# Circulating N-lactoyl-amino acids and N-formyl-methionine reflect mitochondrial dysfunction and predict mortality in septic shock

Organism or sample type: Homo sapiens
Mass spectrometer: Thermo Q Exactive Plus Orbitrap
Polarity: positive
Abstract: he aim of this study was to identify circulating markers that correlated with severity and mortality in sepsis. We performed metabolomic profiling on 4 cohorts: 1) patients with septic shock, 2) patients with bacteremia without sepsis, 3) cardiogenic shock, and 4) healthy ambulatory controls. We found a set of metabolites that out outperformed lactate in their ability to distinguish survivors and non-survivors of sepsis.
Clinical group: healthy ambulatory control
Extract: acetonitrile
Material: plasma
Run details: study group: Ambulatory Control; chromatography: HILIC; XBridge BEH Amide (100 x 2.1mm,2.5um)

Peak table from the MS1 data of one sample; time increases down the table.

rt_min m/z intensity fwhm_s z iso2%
4.41 458.205 9.0e4 12 - -
4.41 243.134 8.5e4 9 - -
4.41 240.084 7.9e4 7 - -
4.41 159.113 7.5e4 10 - -
4.41 279.134 6.2e4 6 - -
4.41 265.056 6.1e4 5 - -
4.41 234.087 4.7e4 13 - -
4.41 200.092 4.4e4 7 - -
4.43 221.045 6.1e5 6 - -
4.43 199.063 5.0e5 6 - -
4.43 220.108 2.3e5 11 - -
4.43 382.071 1.2e5 7 - -
4.43 237.087 8.6e4 7 - -
4.43 348.238 8.5e4 5 - -
4.43 127.050 8.0e4 7 - -
4.43 184.001 6.4e4 5 - -
4.43 224.095 6.1e4 11 - -
4.43 440.030 6.0e4 6 - -
4.43 418.047 5.4e4 7 - -
4.43 178.035 5.2e4 26 - -
4.43 195.121 4.5e4 18 - -
4.43 113.071 4.3e4 28 - -
4.45 102.091 7.7e5 7 - -
4.45 152.068 6.7e5 5 - -
4.45 80.050 5.2e5 69 1 -
4.45 88.076 4.7e5 72 - -
4.45 174.050 4.1e5 5 - -
4.45 155.081 3.4e5 6 - -
4.45 122.064 1.9e5 7 - -
4.45 329.142 1.8e5 6 - -
4.45 176.092 1.8e5 5 - -
4.45 99.055 1.7e5 37 - -
4.45 170.079 1.4e5 6 - -
4.45 215.103 1.3e5 5 - -
4.45 275.123 1.3e5 6 - -
4.45 156.065 1.2e5 10 - -
4.45 168.042 1.2e5 7 - -
4.45 297.106 1.2e5 5 - -
4.45 82.065 1.1e5 5 - -
4.45 237.019 9.4e4 5 - -
4.45 158.081 9.2e4 6 - -
4.45 115.075 8.3e4 7 - -
4.45 392.095 7.9e4 4 - -
4.45 145.097 6.8e4 8 - -
4.45 188.128 6.4e4 10 - -
4.45 89.071 5.9e4 57 - -
4.45 263.056 5.5e4 13 - -
4.45 258.069 5.3e4 11 - -
4.45 549.153 5.2e4 6 - -
4.45 74.024 4.7e4 11 - -
4.45 117.066 4.6e4 33 - -
4.45 171.113 4.5e4 6 - -
4.45 85.078 4.3e4 7 - -
4.45 291.983 4.3e4 6 - -
4.47 186.112 8.8e5 5 1 -
4.47 114.091 6.0e5 72 1 -
4.47 129.102 3.4e5 7 - -
4.47 194.079 1.9e5 6 - -
4.47 192.061 1.7e5 5 - -
4.47 353.192 1.5e5 7 - -
4.47 240.122 8.3e4 8 - -
4.47 174.076 6.4e4 10 - -
4.47 216.058 5.9e4 10 - -
4.47 76.039 5.3e4 17 - -
4.49 86.060 8.1e5 4 - -
4.49 222.097 3.2e5 10 1 -
4.49 192.123 3.0e5 7 - -
4.49 118.123 2.8e5 22 - -
4.49 162.112 1.6e5 6 - -
4.49 198.974 9.0e4 4 - -
4.49 126.055 7.6e4 16 - -
4.49 120.066 6.4e4 6 - -
4.49 277.116 5.8e4 6 - -
4.49 593.179 5.1e4 8 - -
4.49 117.102 4.9e4 13 - -
4.49 97.065 4.7e4 13 - -
4.49 330.060 4.5e4 6 - -
4.49 208.094 4.2e4 5 - -
4.51 260.053 1.1e6 7 1 8
4.51 262.038 9.7e5 11 - -
4.51 204.087 6.8e5 8 1 -
4.51 184.058 6.4e5 6 - -
4.51 162.076 6.1e5 5 - -
4.51 206.040 4.4e5 6 - -
4.51 128.071 2.7e5 10 - -
4.51 284.020 2.3e5 10 - -
4.51 186.076 2.2e5 8 - -
4.51 415.114 1.7e5 4 - -
4.51 327.984 1.5e5 8 - -
4.51 192.102 1.0e5 7 - -
4.51 245.113 9.0e4 6 - -
4.51 104.689 7.7e4 6 - -
4.51 386.124 6.9e4 18 - -
4.51 103.530 6.6e4 5 - -
4.51 157.975 5.3e4 24 - -
4.51 327.008 4.1e4 26 - -
4.53 187.058 7.5e5 5 - -
4.53 114.055 7.2e5 13 1 -
4.53 105.104 5.4e5 10 - -
4.53 306.002 5.2e5 8 1 -
4.53 132.066 4.0e5 6 - -
4.53 154.047 3.5e5 6 - -
4.53 148.114 3.3e5 12 - -
4.53 104.992 3.2e5 35 - -
4.53 359.124 2.0e5 22 - -
4.53 165.076 1.9e5 8 - -
4.53 87.063 1.8e5 5 - -
4.53 184.037 1.6e5 5 - -
4.53 243.183 1.6e5 5 - -
4.53 182.102 1.5e5 5 - -
4.53 147.118 1.1e5 7 - -
4.53 190.045 7.8e4 5 - -
4.53 176.029 6.4e4 5 - -
4.53 279.031 6.4e4 5 - -
4.53 216.171 6.2e4 5 - -
4.53 343.958 4.8e4 6 - -
4.53 127.087 4.6e4 23 - -
4.53 446.135 4.5e4 15 - -
4.53 321.078 4.2e4 7 - -
4.53 301.013 4.1e4 5 - -
4.53 265.116 4.1e4 17 - -
4.55 194.022 1.0e6 7 - -
4.55 162.014 6.0e5 5 - -
4.55 102.055 5.5e5 12 - -
4.55 261.217 4.2e5 5 1 -
4.55 85.028 3.2e5 6 - -
4.55 144.066 2.9e5 8 - -
4.55 148.043 2.5e5 6 - -
4.55 151.058 2.1e5 6 - -
4.55 243.139 1.7e5 5 - -
4.55 365.055 1.6e5 6 - -
4.55 251.981 1.4e5 7 - -
4.55 217.118 1.1e5 5 - -
4.55 102.037 8.9e4 6 - -
4.55 220.151 8.3e4 5 - -
4.55 151.055 7.7e4 5 - -
4.55 209.996 7.2e4 5 - -
4.55 222.155 6.7e4 7 - -
4.55 234.015 6.5e4 6 - -
4.55 159.065 5.5e4 6 - -
4.55 196.018 5.2e4 5 - -
4.55 146.027 4.6e4 5 - -
4.55 253.978 4.4e4 5 - -
4.57 104.110 8.2e5 10 - -
4.57 224.113 2.7e5 6 - -
4.57 200.128 2.4e5 5 - -
4.57 178.090 2.2e5 5 - -
4.57 165.014 2.1e5 6 - -
4.57 302.196 2.0e5 5 - -
4.57 161.063 1.8e5 5 - -
4.57 87.026 1.6e5 6 - -
4.57 195.113 1.1e5 5 - -
4.57 134.031 7.2e4 5 - -
4.57 172.040 6.3e4 5 - -
4.57 95.060 4.8e4 13 - -
4.59 259.094 1.0e6 4 - -
4.59 104.103 8.7e5 12 - -
4.59 141.066 6.4e5 5 - -
4.59 104.102 2.7e5 13 - -
4.59 163.053 2.7e5 5 - -
4.59 433.071 1.9e5 7 1 -
4.59 104.095 1.8e5 11 - -
4.59 196.986 1.7e5 10 - -
4.59 321.976 7.9e4 7 - -
4.61 281.076 2.9e5 5 - -
4.63 144.095 5.1e5 7 - -
4.63 74.096 3.1e5 45 - -
4.63 448.196 2.9e5 10 - -
4.63 338.236 1.5e5 5 - -
4.65 249.181 9.9e5 5 - -
4.65 565.275 8.7e5 6 1 -
4.65 118.789 3.9e5 5 - -
4.65 275.196 3.8e5 5 - -
4.65 352.244 3.6e5 5 - -
4.65 117.390 3.5e5 6 - -
4.65 236.162 3.5e5 5 - -
4.65 271.163 2.7e5 5 - -
4.65 299.137 2.2e5 6 - -
4.65 258.144 1.9e5 7 - -
4.65 591.290 1.8e5 5 - -
4.65 294.214 1.5e5 5 - -
4.65 328.139 1.4e5 7 - -
4.65 260.149 1.1e5 7 - -
4.65 275.119 1.0e5 5 - -
4.65 361.019 6.8e4 7 - -
4.67 128.953 9.7e5 7 - -
4.67 309.178 5.0e5 6 - -
4.67 182.058 2.2e5 6 - -
4.67 104.144 1.1e5 17 - -
4.67 73.076 9.5e4 20 - -
4.67 73.089 7.0e4 6 - -
4.67 334.159 5.6e4 8 - -
4.69 118.100 5.7e5 8 - -
4.69 118.042 5.1e5 12 - -
4.69 118.096 4.9e5 10 - -
4.69 201.984 4.1e5 6 - -
4.69 212.074 2.4e5 6 - -
4.69 152.069 8.5e4 7 - -
4.69 449.200 8.1e4 8 - -
4.69 339.038 4.5e4 14 - -
4.71 118.073 3.7e5 7 - -
4.71 490.990 1.8e5 7 - -
4.71 190.107 1.7e5 19 - -
4.73 98.096 2.2e5 6 - -
4.73 449.005 2.2e5 8 - -
4.73 102.055 1.7e5 5 - -
4.73 162.112 1.7e5 7 - -
4.73 815.082 1.3e5 6 - -
4.73 89.071 6.0e4 13 - -
4.73 326.087 5.3e4 6 - -
4.75 175.108 1.0e6 6 1 -
4.75 134.118 1.0e6 4 - -
4.75 228.010 9.8e5 8 1 -
4.75 433.031 9.0e5 8 1 -
4.75 427.024 7.5e5 7 1 -
4.75 226.045 7.1e5 8 1 -
4.75 177.134 6.4e5 5 - -
4.75 152.071 5.8e5 8 - -
4.75 244.079 5.8e5 13 1 -
4.75 638.052 2.6e5 7 1 -
4.75 616.070 1.7e5 7 - -
4.75 258.108 1.6e5 6 - -
4.75 126.066 1.6e5 7 - -
4.75 252.159 1.4e5 5 - -
4.75 821.091 1.2e5 6 - -
4.75 594.089 6.7e4 5 - -
4.75 350.121 6.6e4 13 - -
4.75 223.055 6.4e4 5 - -
4.75 859.046 6.3e4 5 - -
4.75 257.078 4.3e4 6 - -
4.77 91.054 1.1e6 4 1 -
4.77 799.110 6.5e5 7 1 8
4.77 121.065 2.5e5 6 - -
4.77 243.984 2.5e5 7 - -
4.77 843.074 2.3e5 7 1 -
4.77 306.030 2.1e5 8 - -
4.77 251.197 1.9e5 6 - -
4.77 201.160 1.5e5 5 - -
4.77 636.087 1.4e5 7 - -
4.77 220.037 1.2e5 7 - -
4.77 103.054 1.2e5 8 - -
4.77 172.083 1.1e5 6 - -
4.77 185.005 1.1e5 8 - -
4.77 103.050 9.0e4 15 - -
4.77 214.090 7.2e4 15 - -
4.77 104.689 6.6e4 6 - -
4.77 389.067 6.1e4 5 - -
4.77 205.097 5.4e4 9 - -
4.77 223.108 5.1e4 5 - -
4.77 234.149 5.0e4 5 - -
4.77 96.052 4.9e4 5 - -
4.79 307.026 7.4e5 8 - -
4.79 246.095 3.7e5 6 - -
4.79 118.066 3.5e5 8 - -
4.79 286.128 2.4e5 6 - -
4.79 183.078 2.2e5 9 - -
4.79 495.075 2.2e5 7 - -
4.79 348.068 2.1e5 9 - -
4.79 107.049 2.0e5 7 - -
4.79 206.028 1.8e5 6 - -
4.79 183.081 1.4e5 8 - -
4.79 137.060 1.4e5 5 - -
4.79 90.091 1.4e5 19 - -
4.79 134.060 1.2e5 6 - -
4.79 224.113 1.2e5 9 - -
4.79 613.094 1.0e5 6 - -
4.79 385.003 8.3e4 7 - -
4.79 194.045 7.7e4 7 - -
4.79 109.065 7.2e4 5 - -
4.79 219.097 6.4e4 7 - -
4.79 168.044 6.3e4 5 - -
4.79 222.002 5.7e4 7 - -
4.81 349.073 3.2e5 8 - -
4.81 390.105 2.2e5 6 - -
4.81 241.079 2.0e5 6 - -
4.81 408.073 1.9e5 6 - -
4.81 494.079 1.1e5 6 - -
4.81 323.000 1.1e5 9 - -
4.81 216.027 8.9e4 8 - -
4.81 385.070 8.0e4 5 - -
4.81 197.053 7.4e4 12 - -
4.81 365.047 7.1e4 7 - -
4.81 413.084 6.4e4 5 - -
4.81 110.071 5.6e4 14 - -
4.81 263.056 4.7e4 8 - -
4.81 397.039 4.4e4 5 - -
4.83 196.023 9.7e5 15 - -
4.83 391.101 7.2e5 8 - -
4.83 196.108 5.8e5 6 - -
4.83 245.948 5.4e5 6 - -
4.83 680.248 4.3e5 5 - -
4.83 160.037 3.5e5 6 - -
4.83 585.151 2.2e5 5 - -
4.83 407.075 2.1e5 8 - -
4.83 223.966 2.0e5 5 - -
4.83 144.009 1.9e5 5 - -
4.83 221.076 1.7e5 7 - -
4.83 139.052 1.4e5 7 - -
4.83 246.108 1.3e5 7 - -
4.83 147.076 1.2e5 15 - -
4.83 353.084 1.2e5 6 - -
4.83 175.071 9.2e4 5 - -
4.83 261.922 7.8e4 7 - -
4.83 383.057 7.6e4 6 - -
4.83 94.065 7.1e4 12 - -
4.83 276.181 7.1e4 5 - -
4.83 194.102 6.9e4 11 - -
4.83 418.186 6.2e4 8 - -
4.85 118.082 7.9e5 7 1 -
4.85 201.984 7.0e5 8 - -
4.85 136.043 5.0e5 8 - -
4.85 593.180 4.8e5 6 1 -
4.85 206.150 4.5e5 6 - -
4.85 316.982 4.3e5 4 - -
4.85 434.181 4.2e5 6 1 -
4.85 162.050 3.4e5 7 - -
4.85 170.079 2.9e5 5 - -
4.85 319.063 2.1e5 6 - -
4.85 337.109 1.8e5 5 - -
4.85 159.113 1.5e5 13 - -
4.85 169.058 1.4e5 8 - -
4.85 178.032 1.0e5 6 - -
4.85 464.191 1.0e5 6 - -
4.85 150.037 8.7e4 5 - -
4.85 121.068 8.3e4 8 - -
4.85 149.094 7.3e4 6 - -
4.85 181.046 7.0e4 8 - -
4.85 203.980 6.8e4 5 - -
4.85 113.060 6.6e4 9 - -
4.85 120.011 5.7e4 8 - -
4.85 188.092 4.3e4 9 - -
4.87 119.084 5.9e5 9 - -
4.87 74.024 5.6e5 6 - -
4.87 188.103 3.0e5 7 - -
4.87 307.096 1.8e5 6 - -
4.87 73.078 1.3e5 6 - -
4.87 96.081 8.9e4 6 - -
4.87 328.067 6.5e4 6 - -
4.87 245.150 6.3e4 12 - -
4.87 96.044 4.3e4 8 - -
4.87 189.124 4.1e4 7 - -
4.89 354.191 1.1e6 6 1 -
4.89 218.150 6.0e5 6 - -
4.89 118.044 3.6e5 5 - -
4.89 98.035 3.0e5 8 - -
4.89 129.066 2.2e5 13 - -
4.89 315.127 2.2e5 7 - -
4.89 115.061 2.1e5 8 - -
4.89 743.158 1.5e5 5 - -
4.89 155.082 1.1e5 7 - -
4.89 222.079 1.0e5 7 - -
4.89 337.142 9.1e4 12 - -
4.89 260.053 8.4e4 7 - -
4.89 368.116 7.8e4 5 - -
4.89 176.092 7.4e4 7 - -
4.89 533.112 7.1e4 5 - -
4.89 135.081 6.2e4 12 - -
4.89 221.024 5.8e4 8 - -
4.89 170.092 5.6e4 11 - -
4.89 113.071 5.0e4 8 - -
4.91 523.048 1.2e6 7 1 16
4.91 398.033 1.0e6 7 1 -
4.91 262.165 9.6e5 5 1 -
4.91 773.077 9.3e5 5 1 33
4.91 493.130 6.1e5 6 1 -
4.91 108.011 5.6e5 7 - -
4.91 131.081 5.0e5 6 - -
4.91 167.049 4.6e5 6 - -
4.91 273.018 3.9e5 8 - -
4.91 795.058 3.6e5 5 1 31
4.91 127.021 3.4e5 7 - -
4.91 143.049 3.3e5 5 - -
4.91 130.050 3.2e5 6 - -
4.91 618.145 3.1e5 5 - -
4.91 648.062 2.8e5 5 1 -
4.91 670.044 2.5e5 7 - -
4.91 218.092 2.2e5 5 - -
4.91 501.066 1.9e5 5 - -
4.91 585.555 1.9e5 5 - -
4.91 127.019 1.6e5 7 - -
4.91 145.134 1.6e5 6 - -
4.91 376.051 1.5e5 5 - -
4.91 120.102 1.4e5 5 - -
4.91 99.067 1.4e5 21 - -
4.91 607.537 1.4e5 5 - -
4.91 137.027 1.3e5 5 - -
4.91 282.170 1.2e5 5 - -
4.91 295.165 1.1e5 6 - -
4.91 253.032 1.1e5 5 - -
4.91 597.545 9.1e4 5 - -
4.91 283.082 8.7e4 5 - -
4.91 245.124 6.8e4 11 - -
4.91 205.086 6.7e4 13 - -
4.91 224.095 6.4e4 11 - -
4.91 535.036 6.3e4 5 - -
4.91 147.113 6.0e4 13 - -
4.91 159.064 4.8e4 8 - -
4.91 157.134 4.4e4 6 - -
4.93 251.037 1.2e6 6 - -
4.93 381.105 4.8e5 6 - -
